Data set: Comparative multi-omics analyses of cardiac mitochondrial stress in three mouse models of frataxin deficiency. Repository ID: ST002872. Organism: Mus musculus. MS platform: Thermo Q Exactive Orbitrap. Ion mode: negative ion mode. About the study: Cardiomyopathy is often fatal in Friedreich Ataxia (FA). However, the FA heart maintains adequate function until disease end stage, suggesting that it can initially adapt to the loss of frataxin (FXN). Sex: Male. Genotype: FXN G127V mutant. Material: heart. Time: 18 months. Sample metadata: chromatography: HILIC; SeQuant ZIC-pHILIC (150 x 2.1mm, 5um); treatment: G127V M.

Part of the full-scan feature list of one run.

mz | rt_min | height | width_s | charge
490.220 | 10.04 | 4.7e4 | 15 | -
176.056 | 10.04 | 4.0e4 | 13 | -
172.061 | 10.04 | 3.0e4 | 60 | -
200.023 | 10.04 | 2.4e4 | 8 | -
118.005 | 10.04 | 2.4e4 | 10 | -
212.053 | 10.04 | 2.1e4 | 21 | -
171.041 | 10.04 | 1.7e4 | 15 | -
119.048 | 10.06 | 4.2e4 | 13 | -
96.020 | 10.06 | 3.8e4 | 30 | -
241.092 | 10.06 | 2.8e4 | 8 | -
191.035 | 10.06 | 2.1e4 | 12 | -
202.083 | 10.06 | 2.0e4 | 10 | -
98.007 | 10.08 | 1.3e5 | 16 | -
132.030 | 10.08 | 9.6e4 | 17 | -
123.902 | 10.08 | 7.6e4 | 121 | -
306.100 | 10.08 | 7.1e4 | 11 | -
249.120 | 10.08 | 5.6e4 | 11 | -
292.067 | 10.08 | 4.6e4 | 8 | -
154.067 | 10.08 | 4.2e4 | 13 | -
140.072 | 10.08 | 3.1e4 | 22 | -
113.060 | 10.08 | 2.9e4 | 13 | -
144.038 | 10.08 | 2.6e4 | 48 | -
162.077 | 10.08 | 2.6e4 | 100 | -
83.014 | 10.08 | 2.4e4 | 22 | -
883.427 | 10.08 | 2.3e4 | 8 | -
158.057 | 10.08 | 2.3e4 | 21 | -
154.112 | 10.08 | 2.2e4 | 10 | -
309.094 | 10.08 | 2.2e4 | 6 | -
157.036 | 10.08 | 1.9e4 | 27 | -
169.050 | 10.08 | 1.9e4 | 105 | -
215.092 | 10.08 | 1.8e4 | 19 | -
319.114 | 10.10 | 6.4e4 | 13 | -
310.078 | 10.10 | 5.5e4 | 12 | -
230.077 | 10.10 | 4.0e4 | 15 | -
164.994 | 10.10 | 3.0e4 | 22 | -
192.066 | 10.10 | 2.5e4 | 19 | -
136.015 | 10.10 | 2.3e4 | 99 | -
208.061 | 10.10 | 1.9e4 | 19 | -
266.055 | 10.10 | 1.7e4 | 15 | -
155.059 | 10.12 | 1.0e5 | 15 | -
260.114 | 10.12 | 7.7e4 | 12 | -
141.019 | 10.12 | 5.0e4 | 16 | -
309.131 | 10.12 | 4.9e4 | 12 | -
246.029 | 10.12 | 4.3e4 | 13 | -
209.066 | 10.12 | 3.7e4 | 23 | -
136.051 | 10.12 | 2.5e4 | 18 | -
159.041 | 10.12 | 2.2e4 | 22 | -
185.045 | 10.12 | 1.9e4 | 26 | -
268.104 | 10.14 | 9.5e4 | 15 | -
140.046 | 10.14 | 5.9e4 | 53 | -
125.047 | 10.14 | 4.8e4 | 24 | -
112.020 | 10.14 | 4.8e4 | 23 | -
436.165 | 10.14 | 4.5e4 | 7 | -
215.039 | 10.14 | 4.5e4 | 10 | -
98.967 | 10.14 | 4.2e4 | 18 | -
118.017 | 10.14 | 3.7e4 | 12 | -
180.041 | 10.14 | 3.3e4 | 34 | -
206.067 | 10.14 | 3.2e4 | 13 | -
173.045 | 10.14 | 2.6e4 | 24 | -
269.088 | 10.14 | 2.6e4 | 15 | -
360.154 | 10.14 | 2.3e4 | 10 | -
190.051 | 10.14 | 2.1e4 | 21 | -
141.012 | 10.14 | 1.9e4 | 15 | -
191.010 | 10.14 | 1.8e4 | 16 | -
167.013 | 10.16 | 8.5e4 | 12 | -
170.043 | 10.16 | 7.9e4 | 12 | -
271.102 | 10.16 | 6.9e4 | 11 | -
264.058 | 10.16 | 5.2e4 | 13 | -
237.124 | 10.16 | 4.6e4 | 39 | -
184.061 | 10.16 | 3.9e4 | 51 | -
108.020 | 10.16 | 3.8e4 | 23 | -
185.082 | 10.16 | 3.7e4 | 133 | -
112.083 | 10.16 | 3.6e4 | 30 | -
112.023 | 10.16 | 3.1e4 | 12 | -
225.061 | 10.16 | 2.7e4 | 18 | -
194.046 | 10.16 | 2.6e4 | 26 | -
160.040 | 10.16 | 2.0e4 | 15 | -
457.169 | 10.16 | 2.0e4 | 11 | -
109.008 | 10.16 | 1.9e4 | 7 | -
137.967 | 10.16 | 1.9e4 | 15 | -
156.001 | 10.16 | 1.7e4 | 23 | -
307.113 | 10.18 | 1.2e5 | 9 | -
160.061 | 10.18 | 9.7e4 | 11 | -
381.132 | 10.18 | 5.5e4 | 15 | -
95.014 | 10.18 | 2.3e4 | 37 | -
175.025 | 10.18 | 1.6e4 | 13 | -
154.018 | 10.20 | 4.7e4 | 11 | -
331.113 | 10.20 | 3.6e4 | 5 | -
191.067 | 10.20 | 2.7e4 | 9 | -
217.057 | 10.20 | 2.4e4 | 12 | -
203.029 | 10.20 | 2.3e4 | 7 | -
185.118 | 10.20 | 1.7e4 | 11 | -
137.986 | 10.22 | 1.3e5 | 38 | -
122.976 | 10.22 | 1.0e5 | 46 | -
166.018 | 10.22 | 6.6e4 | 43 | -
239.040 | 10.22 | 6.5e4 | 6 | -
226.039 | 10.22 | 5.5e4 | 13 | -
154.026 | 10.22 | 4.3e4 | 105 | -
150.001 | 10.22 | 4.0e4 | 11 | -
116.972 | 10.22 | 3.9e4 | 9 | -
230.052 | 10.22 | 3.7e4 | 12 | -
239.140 | 10.22 | 3.5e4 | 44 | -
212.021 | 10.22 | 3.5e4 | 6 | -
140.986 | 10.22 | 3.4e4 | 41 | -
94.981 | 10.22 | 2.9e4 | 13 | -
137.010 | 10.22 | 2.5e4 | 21 | -
149.010 | 10.22 | 2.1e4 | 13 | -
110.001 | 10.22 | 1.9e4 | 17 | -
379.069 | 10.22 | 1.8e4 | 7 | -
220.996 | 10.22 | 1.8e4 | 15 | -
254.015 | 10.24 | 9.9e4 | 11 | -
228.993 | 10.24 | 6.4e4 | 10 | -
146.966 | 10.24 | 6.0e4 | 6 | -
161.057 | 10.24 | 5.3e4 | 9 | -
261.064 | 10.24 | 4.7e4 | 5 | -
127.034 | 10.24 | 4.2e4 | 24 | -
236.065 | 10.24 | 4.1e4 | 7 | -
170.997 | 10.24 | 3.8e4 | 16 | -
161.009 | 10.24 | 3.7e4 | 19 | -
294.068 | 10.24 | 2.5e4 | 5 | -
192.958 | 10.24 | 2.3e4 | 7 | -
236.005 | 10.24 | 2.3e4 | 9 | -
113.060 | 10.24 | 2.2e4 | 9 | -
190.026 | 10.24 | 2.2e4 | 13 | -
294.083 | 10.24 | 1.9e4 | 16 | -
208.985 | 10.26 | 1.2e5 | 6 | -
280.104 | 10.26 | 7.8e4 | 10 | -
116.928 | 10.26 | 7.2e4 | 10 | -
190.015 | 10.26 | 6.1e4 | 12 | -
174.992 | 10.26 | 5.9e4 | 12 | -
99.006 | 10.26 | 4.7e4 | 13 | -
151.018 | 10.26 | 4.4e4 | 6 | -
315.093 | 10.26 | 3.5e4 | 17 | -
177.032 | 10.26 | 2.5e4 | 128 | -
160.025 | 10.26 | 2.4e4 | 11 | -
177.048 | 10.26 | 1.8e4 | 7 | -
121.041 | 10.26 | 1.7e4 | 9 | -
181.966 | 10.28 | 7.8e4 | 5 | -
149.061 | 10.28 | 4.9e4 | 128 | -
353.096 | 10.28 | 4.3e4 | 5 | -
168.018 | 10.28 | 3.8e4 | 9 | -
112.057 | 10.28 | 3.1e4 | 12 | -
253.093 | 10.28 | 2.3e4 | 13 | -
113.989 | 10.28 | 2.0e4 | 12 | -
202.072 | 10.28 | 1.9e4 | 11 | -
168.066 | 10.28 | 1.7e4 | 7 | -
294.993 | 10.28 | 1.6e4 | 6 | -
411.983 | 10.30 | 5.7e4 | 5 | -
279.077 | 10.30 | 5.5e4 | 6 | -
230.016 | 10.30 | 4.7e4 | 9 | -
127.999 | 10.30 | 4.3e4 | 12 | -
151.999 | 10.30 | 3.1e4 | 16 | -
115.051 | 10.30 | 2.8e4 | 123 | -
87.045 | 10.30 | 2.4e4 | 124 | -
370.058 | 10.30 | 2.3e4 | 6 | -
202.108 | 10.30 | 2.0e4 | 6 | -
185.057 | 10.30 | 1.7e4 | 6 | -
323.079 | 10.32 | 1.3e5 | 7 | -
123.970 | 10.32 | 1.2e5 | 5 | -
521.033 | 10.32 | 1.0e5 | 6 | -
303.058 | 10.32 | 9.8e4 | 6 | -
394.102 | 10.32 | 3.7e4 | 21 | -
405.118 | 10.32 | 3.4e4 | 10 | -
322.082 | 10.32 | 3.4e4 | 6 | -
149.988 | 10.32 | 3.0e4 | 17 | -
139.999 | 10.32 | 2.9e4 | 24 | -
164.000 | 10.32 | 2.8e4 | 7 | -
256.236 | 10.32 | 2.3e4 | 116 | -
128.072 | 10.32 | 2.0e4 | 10 | -
771.062 | 10.34 | 5.1e4 | 10 | -
106.981 | 10.34 | 4.6e4 | 5 | -
896.075 | 10.34 | 4.3e4 | 5 | -
136.891 | 10.34 | 3.5e4 | 7 | -
112.023 | 10.34 | 3.0e4 | 10 | -
166.014 | 10.34 | 3.0e4 | 91 | -
211.001 | 10.34 | 2.6e4 | 11 | -
76.012 | 10.34 | 2.5e4 | 23 | -
149.035 | 10.34 | 2.0e4 | 15 | -
279.053 | 10.36 | 6.9e4 | 7 | -
359.048 | 10.36 | 4.7e4 | 6 | -
316.034 | 10.36 | 3.6e4 | 13 | -
146.013 | 10.36 | 2.8e4 | 16 | -
171.139 | 10.36 | 2.6e4 | 97 | -
165.030 | 10.38 | 5.5e4 | 133 | -
281.996 | 10.40 | 1.2e5 | 21 | -
311.038 | 10.40 | 4.9e4 | 9 | -
346.990 | 10.40 | 4.5e4 | 18 | -
189.031 | 10.40 | 3.7e4 | 116 | -
199.170 | 10.40 | 3.1e4 | 13 | -
89.003 | 10.40 | 3.0e4 | 10 | -
150.019 | 10.42 | 6.9e4 | 114 | -
128.002 | 10.44 | 5.8e4 | 17 | -
99.020 | 10.44 | 5.6e4 | 67 | -
878.088 | 10.44 | 3.1e4 | 20 | -
130.041 | 10.46 | 5.8e4 | 5 | -
331.012 | 10.46 | 2.7e4 | 14 | -
83.234 | 10.46 | 2.2e4 | 7 | -
812.585 | 10.48 | 1.2e5 | 15 | -
999.608 | 10.48 | 1.0e5 | 4 | -
101.072 | 10.48 | 5.7e4 | 8 | -
503.043 | 10.48 | 5.3e4 | 9 | -
376.032 | 10.48 | 2.9e4 | 11 | -
628.058 | 10.48 | 2.5e4 | 11 | -
382.074 | 10.50 | 1.0e5 | 13 | -
938.100 | 10.50 | 9.2e4 | 17 | 2
138.031 | 10.50 | 5.9e4 | 19 | -
83.234 | 10.50 | 2.5e4 | 6 | -
404.556 | 10.50 | 2.2e4 | 9 | -
466.124 | 10.50 | 2.1e4 | 8 | -
877.092 | 10.52 | 7.4e4 | 8 | -
81.953 | 10.52 | 6.5e4 | 15 | -
411.984 | 10.52 | 5.8e4 | 11 | -
253.013 | 10.52 | 5.6e4 | 12 | -
813.086 | 10.52 | 5.6e4 | 11 | -
97.125 | 10.52 | 1.9e4 | 15 | -
89.027 | 10.54 | 8.5e4 | 12 | -
87.020 | 10.54 | 7.6e4 | 423 | -
170.046 | 10.54 | 7.5e4 | 31 | -
158.046 | 10.54 | 6.9e4 | 8 | -
93.972 | 10.54 | 5.8e4 | 13 | -
167.035 | 10.54 | 5.7e4 | 26 | -
627.064 | 10.54 | 5.3e4 | 14 | -
106.978 | 10.54 | 2.4e4 | 9 | -
123.672 | 10.56 | 9.3e4 | 15 | -
124.343 | 10.56 | 9.3e4 | 17 | -
266.019 | 10.56 | 7.4e4 | 21 | -
128.055 | 10.58 | 9.6e4 | 15 | -
415.103 | 10.58 | 6.4e4 | 11 | -
173.082 | 10.58 | 5.3e4 | 28 | -
87.045 | 10.58 | 1.9e4 | 8 | -
292.058 | 10.60 | 9.1e4 | 18 | -
130.042 | 10.60 | 8.1e4 | 229 | -
256.050 | 10.60 | 7.7e4 | 5 | -
507.088 | 10.60 | 5.3e4 | 12 | -
82.030 | 10.60 | 4.1e4 | 6 | -
112.047 | 10.62 | 6.0e4 | 18 | -
115.015 | 10.62 | 4.9e4 | 101 | -
107.025 | 10.62 | 4.4e4 | 10 | -
303.051 | 10.62 | 3.9e4 | 8 | -
156.991 | 10.62 | 3.4e4 | 12 | -
290.088 | 10.62 | 3.3e4 | 10 | -
200.997 | 10.62 | 3.0e4 | 7 | -
227.065 | 10.66 | 1.0e5 | 13 | -
947.592 | 10.66 | 4.4e4 | 4 | -
572.079 | 10.66 | 3.6e4 | 6 | -
125.900 | 10.66 | 3.5e4 | 11 | -
129.032 | 10.66 | 3.2e4 | 24 | -
89.021 | 10.66 | 3.0e4 | 16 | -
176.046 | 10.66 | 2.7e4 | 8 | -
127.997 | 10.66 | 2.2e4 | 12 | -
343.124 | 10.68 | 1.1e5 | 15 | -
646.048 | 10.68 | 6.1e4 | 6 | -
152.046 | 10.68 | 5.1e4 | 71 | -
98.036 | 10.68 | 4.5e4 | 47 | -
896.076 | 10.68 | 3.3e4 | 10 | -
116.929 | 10.68 | 3.0e4 | 10 | -
396.005 | 10.68 | 3.0e4 | 6 | -
396.018 | 10.68 | 2.7e4 | 6 | -
97.041 | 10.68 | 2.5e4 | 4 | -
154.026 | 10.70 | 4.2e4 | 38 | -
174.992 | 10.70 | 3.2e4 | 8 | -
218.006 | 10.70 | 2.8e4 | 11 | -
172.061 | 10.70 | 2.8e4 | 6 | -
94.981 | 10.70 | 2.8e4 | 10 | -
106.005 | 10.72 | 1.1e5 | 219 | -
112.048 | 10.72 | 4.2e4 | 20 | -
151.999 | 10.72 | 3.6e4 | 17 | -
141.056 | 10.72 | 2.9e4 | 10 | -
202.026 | 10.72 | 2.9e4 | 15 | -
312.999 | 10.72 | 2.5e4 | 7 | -
104.043 | 10.72 | 2.4e4 | 7 | -
272.007 | 10.72 | 2.4e4 | 9 | -
192.030 | 10.72 | 2.3e4 | 7 | -
181.091 | 10.72 | 2.1e4 | 6 | -
433.038 | 10.72 | 2.1e4 | 10 | -
148.015 | 10.72 | 1.7e4 | 5 | -
135.895 | 10.74 | 1.0e5 | 24 | -
183.035 | 10.74 | 8.9e4 | 11 | -
912.130 | 10.74 | 7.5e4 | 9 | 1
294.993 | 10.74 | 5.2e4 | 16 | -
132.900 | 10.74 | 5.1e4 | 22 | -
112.056 | 10.74 | 4.0e4 | 27 | -
210.983 | 10.74 | 3.4e4 | 18 | -
140.986 | 10.74 | 3.1e4 | 20 | -
151.061 | 10.74 | 2.8e4 | 9 | -
151.026 | 10.74 | 2.4e4 | 11 | -
254.034 | 10.74 | 2.3e4 | 6 | -
286.060 | 10.74 | 2.1e4 | 5 | -
308.099 | 10.76 | 1.1e5 | 10 | -
183.963 | 10.76 | 9.6e4 | 15 | -
110.976 | 10.76 | 9.4e4 | 9 | -
406.120 | 10.76 | 6.6e4 | 7 | -
242.034 | 10.76 | 6.3e4 | 10 | -
103.004 | 10.76 | 4.9e4 | 21 | -
131.040 | 10.76 | 4.8e4 | 7 | -
80.965 | 10.76 | 4.8e4 | 9 | -
73.570 | 10.76 | 4.3e4 | 7 | -
934.111 | 10.76 | 3.3e4 | 5 | -
199.170 | 10.76 | 2.6e4 | 13 | -
239.140 | 10.76 | 2.5e4 | 7 | -
123.045 | 10.76 | 2.3e4 | 17 | -
227.202 | 10.76 | 2.1e4 | 16 | -
150.042 | 10.76 | 1.9e4 | 11 | -
208.986 | 10.78 | 9.9e4 | 23 | -
809.097 | 10.78 | 8.4e4 | 11 | -
297.972 | 10.78 | 8.3e4 | 13 | -
217.083 | 10.78 | 8.2e4 | 16 | -
345.088 | 10.78 | 5.6e4 | 9 | -
221.066 | 10.78 | 4.5e4 | 50 | -
201.077 | 10.78 | 4.5e4 | 9 | -
137.892 | 10.78 | 4.5e4 | 21 | -
121.040 | 10.78 | 3.4e4 | 23 | -
161.024 | 10.78 | 3.0e4 | 18 | -
89.002 | 10.78 | 2.9e4 | 22 | -
171.139 | 10.78 | 2.6e4 | 15 | -
210.044 | 10.78 | 2.2e4 | 7 | -
226.012 | 10.80 | 8.4e4 | 20 | -
142.998 | 10.80 | 7.9e4 | 20 | -
122.976 | 10.80 | 6.1e4 | 20 | -
174.041 | 10.80 | 5.7e4 | 24 | -
305.099 | 10.80 | 5.1e4 | 6 | -
320.092 | 10.80 | 4.6e4 | 10 | -
425.568 | 10.80 | 4.5e4 | 13 | -
160.061 | 10.80 | 4.1e4 | 20 | -
250.093 | 10.80 | 3.9e4 | 20 | -
228.009 | 10.80 | 3.2e4 | 20 | -
138.982 | 10.80 | 2.6e4 | 21 | -
305.064 | 10.80 | 2.4e4 | 18 | -
166.029 | 10.82 | 1.2e5 | 15 | -
95.025 | 10.82 | 1.2e5 | 18 | -
229.083 | 10.82 | 8.7e4 | 15 | -
993.653 | 10.82 | 8.6e4 | 7 | 2
132.043 | 10.82 | 7.6e4 | 11 | -
258.065 | 10.82 | 6.6e4 | 10 | -
112.015 | 10.82 | 6.3e4 | 84 | -
423.050 | 10.82 | 5.2e4 | 10 | -
721.063 | 10.82 | 4.9e4 | 10 | -
277.051 | 10.82 | 4.8e4 | 15 | -
260.089 | 10.82 | 3.8e4 | 5 | -
300.085 | 10.82 | 3.6e4 | 10 | -
186.052 | 10.82 | 3.4e4 | 7 | -
135.020 | 10.82 | 3.1e4 | 18 | -
163.003 | 10.82 | 3.0e4 | 5 | -
128.046 | 10.82 | 2.8e4 | 16 | -
264.073 | 10.82 | 2.7e4 | 6 | -
129.092 | 10.82 | 2.4e4 | 13 | -
194.046 | 10.82 | 2.0e4 | 16 | -
163.025 | 10.84 | 1.2e5 | 23 | -
215.033 | 10.84 | 1.2e5 | 15 | -
257.055 | 10.84 | 1.1e5 | 11 | -
169.020 | 10.84 | 8.8e4 | 11 | -
264.109 | 10.84 | 7.9e4 | 13 | -
127.999 | 10.84 | 7.0e4 | 18 | -
140.072 | 10.84 | 6.0e4 | 28 | -
217.030 | 10.84 | 5.8e4 | 12 | -
211.931 | 10.84 | 5.4e4 | 10 | -
188.093 | 10.84 | 5.0e4 | 12 | -
174.012 | 10.84 | 4.7e4 | 18 | -
152.936 | 10.84 | 4.6e4 | 12 | -
172.958 | 10.84 | 4.6e4 | 7 | -
244.023 | 10.84 | 4.4e4 | 11 | -
189.077 | 10.84 | 3.9e4 | 20 | -
162.041 | 10.84 | 3.6e4 | 20 | -
302.082 | 10.84 | 3.5e4 | 5 | -
77.567 | 10.84 | 3.2e4 | 9 | -
169.098 | 10.84 | 2.7e4 | 10 | -
299.024 | 10.84 | 2.5e4 | 7 | -
160.025 | 10.84 | 2.5e4 | 17 | -
134.897 | 10.84 | 2.4e4 | 15 | -
331.072 | 10.86 | 1.2e5 | 16 | -
152.996 | 10.86 | 1.1e5 | 26 | -
237.124 | 10.86 | 1.0e5 | 17 | -
170.997 | 10.86 | 8.3e4 | 27 | -
168.836 | 10.86 | 8.2e4 | 15 | -
88.988 | 10.86 | 7.2e4 | 20 | -
132.868 | 10.86 | 7.2e4 | 21 | -
172.830 | 10.86 | 6.5e4 | 15 | -
156.043 | 10.86 | 6.5e4 | 11 | -
425.049 | 10.86 | 5.0e4 | 11 | -
212.970 | 10.86 | 4.7e4 | 6 | -
286.104 | 10.86 | 4.7e4 | 7 | -
273.101 | 10.86 | 4.6e4 | 13 | -
132.946 | 10.86 | 4.3e4 | 12 | -
130.014 | 10.86 | 4.2e4 | 27 | -
154.993 | 10.86 | 3.9e4 | 22 | -
143.046 | 10.86 | 3.9e4 | 28 | -
216.088 | 10.86 | 3.6e4 | 23 | -
204.015 | 10.86 | 3.4e4 | 20 | -
130.062 | 10.86 | 3.4e4 | 9 | -
174.828 | 10.86 | 3.3e4 | 7 | -
324.123 | 10.86 | 3.1e4 | 7 | -
136.033 | 10.86 | 3.0e4 | 15 | -
174.947 | 10.86 | 2.6e4 | 10 | -
128.072 | 10.86 | 2.3e4 | 18 | -
275.054 | 10.88 | 1.3e5 | 13 | -
209.934 | 10.88 | 1.2e5 | 11 | -
154.869 | 10.88 | 1.1e5 | 12 | -
282.065 | 10.88 | 1.1e5 | 13 | -
318.042 | 10.88 | 9.5e4 | 11 | -
722.057 | 10.88 | 6.7e4 | 11 | -
